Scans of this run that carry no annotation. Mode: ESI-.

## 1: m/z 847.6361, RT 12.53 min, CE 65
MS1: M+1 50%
168.0398:999

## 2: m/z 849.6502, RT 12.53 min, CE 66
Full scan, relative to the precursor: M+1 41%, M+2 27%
169.0436:56 168.0397:999

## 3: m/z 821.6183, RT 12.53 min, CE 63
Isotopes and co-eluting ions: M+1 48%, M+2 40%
283.2563:43 279.2289:60 169.0394:58 168.0396:999

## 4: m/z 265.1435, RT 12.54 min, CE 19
265.1430:999 246.9921:159 244.9804:148 228.9842:98 224.9923:109 216.9817:306 206.9908:103 198.9959:106 197.0039:155 178.9896:173 176.9968:103 147.0100:140 135.0408:134 119.0042:124

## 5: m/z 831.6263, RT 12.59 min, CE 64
279.2252:53 168.0403:999

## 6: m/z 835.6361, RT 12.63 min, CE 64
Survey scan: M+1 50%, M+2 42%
169.0435:50 168.0392:999

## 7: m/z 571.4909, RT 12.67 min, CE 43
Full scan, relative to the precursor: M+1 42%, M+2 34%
551.9659:689 464.9699:703 458.9501:639 439.0310:593 436.8526:729 414.9690:679 398.9656:582 364.9683:621 362.9870:686 330.9746:999 245.0111:647 216.9869:636 206.9867:689 130.9899:609

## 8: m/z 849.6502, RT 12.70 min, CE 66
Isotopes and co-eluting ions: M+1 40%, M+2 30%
169.0417:48 168.0395:999

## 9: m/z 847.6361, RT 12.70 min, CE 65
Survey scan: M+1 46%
168.0403:999

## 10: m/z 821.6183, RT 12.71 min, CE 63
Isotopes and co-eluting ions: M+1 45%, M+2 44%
283.2520:43 281.2416:47 280.2313:45 279.2266:78 169.0418:59 168.0389:999

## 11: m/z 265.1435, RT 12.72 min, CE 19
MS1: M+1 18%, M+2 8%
265.1408:999 246.9930:96 244.9820:144 244.9512:95 241.8839:86 228.9877:85 216.9851:282 206.9820:101 204.9881:102 198.9972:117 196.9964:101 178.9812:108 166.9824:106 121.0283:165

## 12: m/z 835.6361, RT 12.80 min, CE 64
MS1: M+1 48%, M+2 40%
169.0402:53 168.0396:999

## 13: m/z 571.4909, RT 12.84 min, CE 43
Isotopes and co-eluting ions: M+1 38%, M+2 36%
485.9771:615 442.9499:706 428.9778:782 426.9870:623 380.9767:961 358.9858:639 352.9759:779 266.9757:721 201.0535:801 183.1347:789 179.1003:999 156.9882:664 134.9854:844 104.0275:683

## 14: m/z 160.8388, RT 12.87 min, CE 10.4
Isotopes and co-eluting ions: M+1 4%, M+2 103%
160.8370:999 121.0054:147 120.9824:147 119.0088:110 118.9865:101 110.9915:192

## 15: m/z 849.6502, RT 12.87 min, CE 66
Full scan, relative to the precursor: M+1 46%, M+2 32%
169.0421:63 168.0398:999

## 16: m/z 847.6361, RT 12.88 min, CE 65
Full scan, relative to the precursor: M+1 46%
168.0397:999

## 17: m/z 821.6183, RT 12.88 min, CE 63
283.2583:49 281.2410:43 279.2279:95 169.0408:47 168.0394:999

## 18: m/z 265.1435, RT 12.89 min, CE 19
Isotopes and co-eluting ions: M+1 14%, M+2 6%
265.1426:999 244.9742:136 244.9525:108 228.9794:127 224.9960:147 216.9862:561 206.9867:114 198.9957:117 179.9873:150 178.9914:129 147.0089:177 121.0292:196 116.9887:97 110.9949:132

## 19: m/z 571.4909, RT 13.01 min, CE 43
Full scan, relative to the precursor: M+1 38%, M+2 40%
408.9784:493 384.9851:494 380.9814:571 370.9065:604 368.9892:999 366.9795:759 364.9732:725 350.9842:512 327.9661:542 320.9778:598 314.9819:744 304.9782:534 266.9780:829 198.9809:694

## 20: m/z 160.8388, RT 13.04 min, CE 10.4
160.8382:999 140.9891:120 129.8584:416 121.0437:217 118.9838:100 118.0248:308 104.0315:325

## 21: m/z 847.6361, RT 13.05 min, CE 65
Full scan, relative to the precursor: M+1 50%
168.0397:999

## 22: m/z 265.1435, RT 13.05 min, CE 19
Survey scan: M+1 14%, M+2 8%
265.1417:999 246.9933:153 244.9711:167 228.9837:131 226.9910:118 226.9577:86 217.9908:94 216.9868:294 204.9818:107 179.0296:95 178.9922:100 147.0051:183 136.9993:193 121.0268:120

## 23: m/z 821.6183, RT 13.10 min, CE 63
283.2574:86 281.2406:64 280.2331:76 279.2278:146 168.0397:999

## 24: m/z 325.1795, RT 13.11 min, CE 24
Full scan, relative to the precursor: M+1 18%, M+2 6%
325.1783:999 287.0027:62 278.9786:70 266.9844:108 265.1430:67 264.9878:85 242.9803:61 238.9907:59 238.0471:219 214.9877:61 197.0262:62 184.0141:175 183.0096:559 149.0918:151

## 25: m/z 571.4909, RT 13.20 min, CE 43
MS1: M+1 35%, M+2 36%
466.9804:592 454.9617:399 446.9084:411 445.9755:999 381.0055:464 376.9453:384 358.9684:404 346.9903:635 334.9894:515 327.9934:395 325.9767:484 278.9771:427 180.9618:393 166.9913:471

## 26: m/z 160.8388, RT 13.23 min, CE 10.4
140.9891:269 121.0054:839 120.9164:148 118.9881:999 116.9911:251

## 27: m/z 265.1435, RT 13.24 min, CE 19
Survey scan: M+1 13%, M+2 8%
246.9708:196 244.9787:391 216.9892:999 206.9934:181 186.9903:178 185.8681:326 178.9883:680 168.9865:334 158.9823:190 155.9886:305 146.8617:202 121.0270:284 116.9951:260 116.9827:344

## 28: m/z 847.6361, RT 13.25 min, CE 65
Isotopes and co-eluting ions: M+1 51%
168.0400:999

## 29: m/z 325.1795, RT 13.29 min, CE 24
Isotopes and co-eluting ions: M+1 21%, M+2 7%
325.1783:999 306.9990:42 306.9699:76 284.9709:42 274.9892:43 266.9647:46 256.9806:74 242.9800:114 238.0473:198 224.9980:49 197.0244:53 184.0075:115 183.0086:391 152.9886:47

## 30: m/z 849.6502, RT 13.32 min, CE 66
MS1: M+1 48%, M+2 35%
169.0411:68 168.0393:999

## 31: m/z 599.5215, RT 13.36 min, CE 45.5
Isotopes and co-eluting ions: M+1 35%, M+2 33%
559.9851:337 450.9724:340 413.9736:345 396.9620:430 376.9792:999 376.9474:464 374.9851:434 372.9868:529 366.9821:360 340.9859:368 326.9779:817 214.0188:372 208.0249:391 108.9864:356

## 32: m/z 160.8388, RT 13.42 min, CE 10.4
160.8376:999 142.9934:135 140.9767:70 134.9041:32 127.8683:115 119.0142:38

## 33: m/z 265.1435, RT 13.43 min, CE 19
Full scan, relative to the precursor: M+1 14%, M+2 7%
265.1443:999 248.9922:117 246.9867:82 244.9813:155 228.9623:95 226.9941:81 216.9868:266 199.0017:86 179.0279:127 178.9873:248 130.9860:84 121.0269:159 121.0138:102 116.9953:199

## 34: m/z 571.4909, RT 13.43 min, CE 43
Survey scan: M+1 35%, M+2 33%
548.9005:842 462.9515:828 440.9682:833 434.9779:999 424.9779:729 415.9878:722 398.9731:721 397.9782:963 265.9645:791 246.9962:911 166.9825:718 144.8612:732 142.9865:736 125.0954:778

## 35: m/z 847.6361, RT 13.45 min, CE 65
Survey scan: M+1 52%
169.0454:60 168.0399:999

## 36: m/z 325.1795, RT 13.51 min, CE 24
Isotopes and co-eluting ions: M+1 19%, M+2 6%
325.1795:999 306.9716:91 304.9832:62 266.9804:117 264.9786:57 248.9973:63 242.9725:60 240.9772:69 238.0443:257 212.9913:58 184.0094:164 183.0087:673 182.9846:106 149.0887:71

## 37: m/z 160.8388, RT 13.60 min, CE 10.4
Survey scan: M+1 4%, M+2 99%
160.8402:999 142.9848:79 118.0283:264

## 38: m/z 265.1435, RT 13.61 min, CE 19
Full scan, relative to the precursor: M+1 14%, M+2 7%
265.1439:999 248.9613:90 246.9899:69 244.9796:88 230.8622:61 226.9908:176 220.9978:67 220.9825:70 217.9814:66 216.9856:147 216.9545:63 116.9971:62 116.9874:107 112.0502:71

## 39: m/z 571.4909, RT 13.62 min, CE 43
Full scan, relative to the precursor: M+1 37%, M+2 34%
477.0060:573 388.9715:664 385.9776:702 378.9692:853 375.0001:734 366.9790:999 358.9986:531 303.9821:587 301.9870:573 192.9893:587 159.0073:629 136.0111:656 110.9726:665 101.0546:647

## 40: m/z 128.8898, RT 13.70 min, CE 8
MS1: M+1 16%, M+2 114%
116.0585:382 111.0020:999

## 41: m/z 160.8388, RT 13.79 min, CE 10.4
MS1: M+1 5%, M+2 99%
160.8387:999 156.1791:18 143.0056:61 119.0123:85 118.0275:187 116.9793:83

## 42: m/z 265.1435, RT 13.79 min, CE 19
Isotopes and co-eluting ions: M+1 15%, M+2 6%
265.1437:999 247.0041:79 217.9891:81 216.9880:196 180.9918:79 179.0683:88 179.0301:107 178.9898:109 150.8824:96 148.8556:133 147.0017:149 130.9897:101 121.0273:67 116.9947:96

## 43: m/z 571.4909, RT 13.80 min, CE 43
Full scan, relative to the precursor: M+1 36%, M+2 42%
514.9788:694 464.9758:931 390.9785:772 388.9812:673 370.9858:807 359.9742:778 348.9721:997 346.9878:748 328.9808:661 319.9831:999 185.0004:869 128.8984:867 118.9884:723 103.0008:765

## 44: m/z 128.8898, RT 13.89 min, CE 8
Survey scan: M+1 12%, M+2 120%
128.9891:212 128.8913:999

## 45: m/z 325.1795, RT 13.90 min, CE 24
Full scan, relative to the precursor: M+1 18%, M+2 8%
325.1778:999 306.9740:80 278.9755:58 264.9814:93 242.9859:129 240.9827:79 238.0485:147 238.0300:63 228.9832:53 184.0139:143 183.0087:646 180.9829:58 140.9920:62 130.9868:56

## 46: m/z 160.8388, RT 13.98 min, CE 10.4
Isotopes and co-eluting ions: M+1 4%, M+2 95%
160.8373:999 142.9931:172 140.9884:39 118.0294:293 116.9088:67

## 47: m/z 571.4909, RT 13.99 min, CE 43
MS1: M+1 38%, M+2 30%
474.9624:473 433.9765:444 428.9583:653 424.9714:543 396.9807:465 376.9854:438 364.9822:839 354.9920:509 302.9763:464 289.9824:505 272.9916:799 196.9916:449 122.9718:491 108.9898:999

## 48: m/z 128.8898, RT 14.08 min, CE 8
129.0878:74 128.9933:450 128.9805:205 128.8892:999 128.8629:172

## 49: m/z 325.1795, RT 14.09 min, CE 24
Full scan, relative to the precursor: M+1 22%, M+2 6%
325.1787:999 306.9746:67 304.9758:71 264.9734:82 238.9940:49 238.0478:226 228.9848:66 184.9969:76 184.0137:168 183.0086:440 152.8841:56 149.0940:86 138.9745:50 119.0477:57

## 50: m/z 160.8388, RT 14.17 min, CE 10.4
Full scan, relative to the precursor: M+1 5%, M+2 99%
160.8391:999 120.0421:113 119.0180:99 118.0273:258 114.9993:99

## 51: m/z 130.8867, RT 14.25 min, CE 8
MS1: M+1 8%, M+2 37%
130.8853:999 113.0177:47 104.9957:217

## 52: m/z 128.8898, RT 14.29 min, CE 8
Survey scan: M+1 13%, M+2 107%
128.9960:281 128.9750:44 128.8911:999 128.8701:690

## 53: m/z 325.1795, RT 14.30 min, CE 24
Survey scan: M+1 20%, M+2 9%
325.1784:999 306.9804:97 304.9811:69 284.9905:103 268.9744:70 266.9896:80 256.9700:64 242.9857:97 238.0489:136 226.9870:71 197.0264:70 190.9867:83 184.0094:162 183.0084:583

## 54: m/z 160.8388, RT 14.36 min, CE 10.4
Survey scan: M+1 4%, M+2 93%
160.8408:999 142.9901:95 120.9943:77 118.8965:121

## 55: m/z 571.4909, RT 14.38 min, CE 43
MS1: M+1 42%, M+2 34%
552.9623:529 483.9527:383 426.9723:469 396.9597:415 376.9727:467 351.0463:431 339.0075:468 302.9487:430 299.0040:457 268.7963:548 148.8605:382 146.8647:999 145.0076:516 110.9992:387

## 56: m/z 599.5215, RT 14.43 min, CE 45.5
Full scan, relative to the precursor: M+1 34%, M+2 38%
456.9633:917 426.9748:795 376.9755:999 338.9851:699 317.9904:601 300.9769:705 290.9766:743 258.7623:799 228.9869:927 211.0258:942 187.0943:789 169.0852:644 125.0920:651 111.0395:727

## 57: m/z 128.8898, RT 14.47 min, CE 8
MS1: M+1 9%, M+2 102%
128.8896:999 126.9995:200 114.0118:231

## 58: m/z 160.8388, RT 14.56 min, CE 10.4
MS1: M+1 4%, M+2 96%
160.8391:999 144.9628:71 143.8647:91 117.0096:53

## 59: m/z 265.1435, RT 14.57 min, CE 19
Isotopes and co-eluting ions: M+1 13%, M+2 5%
265.1437:999 228.9848:148 216.9815:301 206.9834:91 185.8757:140 180.9852:88 178.9873:210 154.9890:129 148.8589:158 147.0057:99 128.9908:134 121.0265:95 119.0129:84 116.9941:93

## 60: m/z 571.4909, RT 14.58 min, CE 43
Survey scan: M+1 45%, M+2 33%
428.9628:767 395.9729:767 378.9739:905 358.9806:683 352.9807:746 328.9954:762 324.9836:897 303.0042:999 291.9799:825 266.9872:765 249.9941:847 216.9798:921 158.9956:743 146.8632:708

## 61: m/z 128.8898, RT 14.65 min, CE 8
129.0125:407 128.9928:245 128.9730:171 128.8881:999

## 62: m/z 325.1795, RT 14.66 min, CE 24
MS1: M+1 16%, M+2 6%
325.1786:999 308.9918:50 306.9767:138 304.9704:58 284.9754:49 278.9775:54 242.9834:91 240.9821:82 238.0483:94 218.9836:81 185.0025:69 184.0134:128 183.0090:580 149.0935:57

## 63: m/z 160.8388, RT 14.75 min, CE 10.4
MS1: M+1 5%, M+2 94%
160.8399:999 118.9828:78 118.0054:121 116.9981:203 116.9229:169

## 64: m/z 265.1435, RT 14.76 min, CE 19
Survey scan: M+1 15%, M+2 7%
265.1445:999 226.9896:106 216.9876:291 206.9860:72 202.9850:73 190.9900:79 178.9912:167 155.1542:74 150.8808:95 148.8614:146 146.9948:75 146.8629:109 116.9938:101 111.0025:104

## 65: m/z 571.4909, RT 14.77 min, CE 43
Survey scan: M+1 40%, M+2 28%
445.9529:599 396.9828:999 390.9649:548 376.9836:894 364.9846:987 356.9506:715 346.9641:565 309.9839:693 296.9958:686 273.0028:594 268.7883:593 228.9726:614 193.9825:581 128.8914:560

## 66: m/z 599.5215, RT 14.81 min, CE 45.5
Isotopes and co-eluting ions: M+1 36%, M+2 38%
394.9007:628 383.9808:596 376.9791:968 374.9813:539 370.9795:557 358.9948:536 340.9729:552 327.9725:559 285.9691:568 188.9621:595 187.0939:726 146.9852:637 146.8679:999 144.8658:714

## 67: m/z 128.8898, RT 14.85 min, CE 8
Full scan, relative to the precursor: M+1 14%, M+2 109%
128.8894:999 109.0077:88

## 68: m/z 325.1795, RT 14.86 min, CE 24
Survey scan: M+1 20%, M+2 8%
325.1773:999 305.0241:79 288.9854:73 278.9789:103 266.9889:68 242.9848:71 240.9854:85 238.0469:192 228.9881:76 192.9938:82 185.0049:70 184.0146:183 183.0086:781 140.9914:104

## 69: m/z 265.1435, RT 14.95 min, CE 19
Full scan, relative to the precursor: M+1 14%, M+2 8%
265.1444:999 248.9969:65 246.9923:67 244.9823:130 218.9870:65 216.9863:411 216.9456:63 184.9992:83 178.9870:164 154.9899:59 149.9819:70 147.0048:210 146.8599:121 116.9928:102

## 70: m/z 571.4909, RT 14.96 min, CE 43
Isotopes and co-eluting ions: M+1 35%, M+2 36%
451.9957:700 426.9343:788 409.9942:945 383.9742:771 359.9809:771 314.9754:865 242.9766:818 223.9944:895 216.9883:885 214.9925:902 168.9849:765 124.9993:725 111.0789:999 108.9889:971

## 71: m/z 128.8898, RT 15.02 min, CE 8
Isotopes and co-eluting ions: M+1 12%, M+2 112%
128.8899:999 111.0019:45

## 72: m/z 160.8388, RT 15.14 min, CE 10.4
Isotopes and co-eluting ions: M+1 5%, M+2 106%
160.8400:999 142.9860:91

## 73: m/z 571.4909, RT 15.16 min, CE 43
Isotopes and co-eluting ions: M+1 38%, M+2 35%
426.9761:845 424.9780:999 422.9707:686 414.7038:679 406.9669:699 404.9634:951 385.9740:706 378.9753:859 372.9869:666 303.0034:736 264.9844:851 179.1650:686 146.8663:888 146.8453:709

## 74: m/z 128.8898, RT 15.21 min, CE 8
128.9849:158 128.8889:999

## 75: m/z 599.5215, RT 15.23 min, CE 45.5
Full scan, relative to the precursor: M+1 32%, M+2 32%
396.9831:490 390.9770:454 378.9768:545 376.9807:999 374.9865:470 354.0100:477 346.9673:452 328.9818:556 327.9785:404 326.9763:445 297.9871:439 210.9994:586 125.0969:451 111.0791:472

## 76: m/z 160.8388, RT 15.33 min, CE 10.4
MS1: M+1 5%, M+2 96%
160.8396:999 142.7259:320 118.0286:151

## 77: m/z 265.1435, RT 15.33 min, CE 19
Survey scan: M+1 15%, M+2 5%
265.1417:999 244.9807:209 226.9884:184 225.0132:106 216.9855:411 204.9858:89 179.0325:94 179.0022:87 159.0132:93 156.8858:103 149.0006:120 147.0005:127 146.8639:207 136.9964:123

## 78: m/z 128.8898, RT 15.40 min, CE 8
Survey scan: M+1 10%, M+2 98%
128.8886:999 115.1082:46 113.0214:68

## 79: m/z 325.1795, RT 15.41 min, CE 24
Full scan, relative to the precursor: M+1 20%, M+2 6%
325.1786:999 308.9967:69 306.9818:166 288.9854:91 268.9767:74 266.9989:74 260.9802:66 244.9581:89 242.9880:67 238.0501:251 228.9860:70 184.0151:171 183.0080:629 149.0976:66

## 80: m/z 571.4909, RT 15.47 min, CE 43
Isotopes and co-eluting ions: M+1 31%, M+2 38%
366.9993:817 364.9785:839 345.9886:934 342.9776:732 338.9790:954 334.9661:740 316.9816:868 290.9666:813 289.1366:727 260.7828:999 210.9819:785 198.7845:899 164.8423:748 144.8654:779

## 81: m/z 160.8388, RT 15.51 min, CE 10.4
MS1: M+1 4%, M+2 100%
160.8371:999 143.8564:222 142.9926:124 140.9932:86 119.0183:249 118.0289:125

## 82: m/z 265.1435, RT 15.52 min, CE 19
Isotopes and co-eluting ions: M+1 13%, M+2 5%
265.1405:999 244.9834:70 226.9866:86 226.9702:105 216.9863:252 214.9725:58 204.9879:57 195.0751:74 178.9930:86 163.9873:63 150.8565:90 148.8588:226 147.0008:75 146.8669:112

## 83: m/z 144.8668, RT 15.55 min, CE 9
144.8654:999 117.9874:444 116.9341:417

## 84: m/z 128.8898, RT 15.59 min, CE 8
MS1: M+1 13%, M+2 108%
128.8900:999 115.1300:33 111.0044:180 104.9956:30

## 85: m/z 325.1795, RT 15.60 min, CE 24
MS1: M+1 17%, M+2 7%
325.1795:999 306.9795:77 304.9820:71 278.9814:92 238.0499:240 216.9872:65 200.9953:89 197.0288:72 185.0038:68 184.0162:132 183.0081:597 178.9896:78 149.0939:78 130.9919:75

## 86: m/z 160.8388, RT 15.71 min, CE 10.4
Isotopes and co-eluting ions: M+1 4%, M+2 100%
160.8374:999 121.0099:117

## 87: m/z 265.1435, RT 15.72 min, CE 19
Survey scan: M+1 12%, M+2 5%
265.1436:999 244.9804:196 236.9858:67 228.9430:62 227.9789:71 226.9909:112 216.9865:297 178.9918:75 148.8602:151 148.8440:63 146.9985:87 146.8641:74 132.9890:73 116.9944:73

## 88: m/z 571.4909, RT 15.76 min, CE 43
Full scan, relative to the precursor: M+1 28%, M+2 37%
512.9788:624 452.9809:816 400.9815:743 374.9869:645 354.9984:809 346.9811:752 342.9778:709 324.9924:652 318.9681:584 314.9865:999 311.9836:617 266.9899:663 148.8608:589 108.9898:575

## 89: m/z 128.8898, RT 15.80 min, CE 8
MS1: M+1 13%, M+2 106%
128.9928:170 128.8920:999

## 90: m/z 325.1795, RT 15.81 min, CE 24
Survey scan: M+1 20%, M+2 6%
325.1795:999 308.9795:74 304.9802:44 278.9828:59 276.9788:48 240.9865:61 238.0485:54 216.9869:61 198.0285:53 197.9833:46 188.9906:53 184.0136:230 183.0089:507 149.0919:87

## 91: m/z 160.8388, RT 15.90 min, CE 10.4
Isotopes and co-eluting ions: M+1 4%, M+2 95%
160.8919:12 160.8403:999

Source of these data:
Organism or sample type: Homo sapiens
MS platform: Agilent 6550 QTOF
Material: follicular fluid
Method: RPLC negative mode
Sample: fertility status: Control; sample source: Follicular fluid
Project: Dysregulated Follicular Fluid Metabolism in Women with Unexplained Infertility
